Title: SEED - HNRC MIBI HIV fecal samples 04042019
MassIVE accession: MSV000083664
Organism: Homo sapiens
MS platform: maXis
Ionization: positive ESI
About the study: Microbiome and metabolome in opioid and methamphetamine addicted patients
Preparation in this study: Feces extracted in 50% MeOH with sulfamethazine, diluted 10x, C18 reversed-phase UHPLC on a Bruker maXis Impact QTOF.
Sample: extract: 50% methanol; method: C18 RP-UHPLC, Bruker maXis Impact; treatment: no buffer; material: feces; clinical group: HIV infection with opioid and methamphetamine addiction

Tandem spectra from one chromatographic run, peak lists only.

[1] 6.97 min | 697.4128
[431.2396, 1] [639.4137, 2] [640.4034, 1] [697.4141, 100]

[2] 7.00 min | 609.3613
[171.1366, 2] [307.0750, 2] [323.2520, 3] [551.3514, 4] [607.3864, 3] [609.3600, 100]

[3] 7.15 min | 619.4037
[393.9687, 8] [413.9765, 6] [415.9710, 6] [455.9843, 7] [475.9914, 7] [477.9880, 14] [540.0049, 32] [558.0183, 12] [561.3951, 5] [619.4039, 100]

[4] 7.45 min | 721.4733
[663.4736, 2] [664.4759, 2] [721.4712, 100]

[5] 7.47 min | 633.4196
[128.9514, 1] [575.4177, 5] [576.4203, 1] [631.4612, 1] [633.4196, 100]

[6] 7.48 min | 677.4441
[619.4515, 3] [677.4449, 100]

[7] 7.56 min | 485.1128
[319.1091, 7] [375.1719, 18] [482.3134, 7] [482.4031, 7] [482.8142, 7] [483.3792, 3] [485.1127, 100]

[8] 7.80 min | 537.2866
[128.9516, 2] [437.2654, 11] [497.2801, 5] [508.2481, 6] [509.2912, 39] [510.2923, 11] [511.2963, 2] [522.2661, 5] [523.2698, 3] [537.2844, 100]

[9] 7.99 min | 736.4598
[89.0588, 10] [162.0208, 17] [165.0893, 48] [179.0470, 74] [233.0577, 27] [233.1729, 7] [291.0681, 8] [308.0891, 100] [309.0952, 7] [310.0862, 8]

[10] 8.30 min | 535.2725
[120.9631, 3] [225.0429, 3] [281.0516, 4] [285.0064, 3] [355.0647, 7] [435.2583, 6] [447.2197, 6] [507.2752, 11] [508.2785, 5] [535.2696, 100]

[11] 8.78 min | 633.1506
[223.0638, 2] [224.0640, 3] [281.0534, 2] [283.0451, 2] [287.0079, 2] [299.0582, 2] [355.0675, 4] [356.0736, 2] [357.0672, 6] [633.1507, 100]

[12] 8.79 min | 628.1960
[223.0614, 57] [225.0424, 19] [266.9972, 18] [281.0495, 30] [285.0088, 23] [299.0592, 30] [341.0177, 18] [355.0688, 100] [356.0684, 23] [357.0660, 17]

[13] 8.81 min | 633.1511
[223.0641, 2] [225.0436, 3] [281.0441, 2] [284.8169, 2] [333.1200, 4] [343.0132, 1] [355.0738, 4] [357.0641, 3] [358.0689, 2] [633.1496, 100]

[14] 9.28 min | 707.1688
[73.0455, 1] [223.0611, 2] [224.0633, 2] [355.0655, 3] [356.0663, 2] [357.0665, 1] [359.0286, 2] [427.3164, 2] [431.0885, 1] [707.1697, 100]

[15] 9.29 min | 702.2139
[184.8872, 40] [266.9984, 57] [285.0098, 29] [299.0584, 37] [355.0680, 100] [356.0751, 41] [357.0693, 33] [359.0330, 32] [371.0982, 44] [429.0919, 47]

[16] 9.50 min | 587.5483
[184.8882, 1] [284.8110, 1] [587.5483, 100]

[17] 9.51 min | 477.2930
[91.0544, 7] [147.1136, 13] [184.8859, 8] [253.0405, 100] [254.0437, 16] [309.1041, 76] [310.1121, 16] [365.1667, 48] [366.1669, 8] [461.2586, 8]

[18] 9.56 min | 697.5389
[190.9011, 7] [191.9047, 4] [198.8625, 3] [323.2529, 8] [342.7681, 3] [352.7992, 3] [397.2763, 4] [697.5392, 100]

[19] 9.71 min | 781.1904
[223.0649, 3] [283.0431, 2] [284.8110, 2] [299.0645, 2] [355.0678, 2] [356.0736, 3] [357.0663, 4] [358.0690, 2] [360.0288, 2] [781.1895, 100]

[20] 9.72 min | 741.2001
[147.0636, 42] [149.0430, 40] [221.0818, 24] [281.0501, 79] [299.0609, 100] [300.0602, 32] [341.0171, 51] [355.0694, 28] [359.0260, 41] [415.0349, 31]

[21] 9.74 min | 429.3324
[165.0878, 21] [177.0851, 4] [184.8869, 4] [205.1182, 7] [427.3057, 16] [429.3293, 100]

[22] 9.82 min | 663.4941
[128.0299, 3] [284.8139, 2] [334.2331, 3] [403.2512, 2] [421.2659, 15] [422.2738, 4] [576.4604, 15] [577.4619, 5] [645.4823, 4] [663.4932, 100]

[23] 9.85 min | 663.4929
[128.0314, 3] [128.9520, 3] [184.8850, 3] [284.8169, 5] [353.2593, 3] [421.2637, 11] [576.4579, 14] [577.4648, 5] [645.4781, 4] [663.4927, 100]

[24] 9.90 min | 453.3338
[80.9456, 11] [184.8884, 16] [187.0344, 100] [188.0383, 17] [285.8140, 6] [451.2322, 5] [453.3310, 11]

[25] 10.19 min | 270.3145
[102.1255, 6] [176.1450, 6] [184.2004, 8] [186.2200, 27] [254.2462, 9] [270.3150, 100]

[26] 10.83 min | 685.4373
[80.9456, 2] [158.9617, 3] [216.9207, 6] [218.9187, 2] [226.9481, 3] [685.4360, 100]

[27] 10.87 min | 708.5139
[495.2650, 75] [551.3293, 94] [552.3364, 44] [607.3921, 100] [608.4013, 52] [663.4532, 88] [664.4601, 32] [706.1468, 89] [706.4857, 59] [706.8167, 59]

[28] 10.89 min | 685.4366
[685.4365, 100]

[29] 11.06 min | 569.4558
[90.9742, 7] [158.9618, 12] [184.8866, 4] [200.9512, 3] [216.9198, 6] [218.9193, 3] [226.9478, 14] [569.4501, 100]
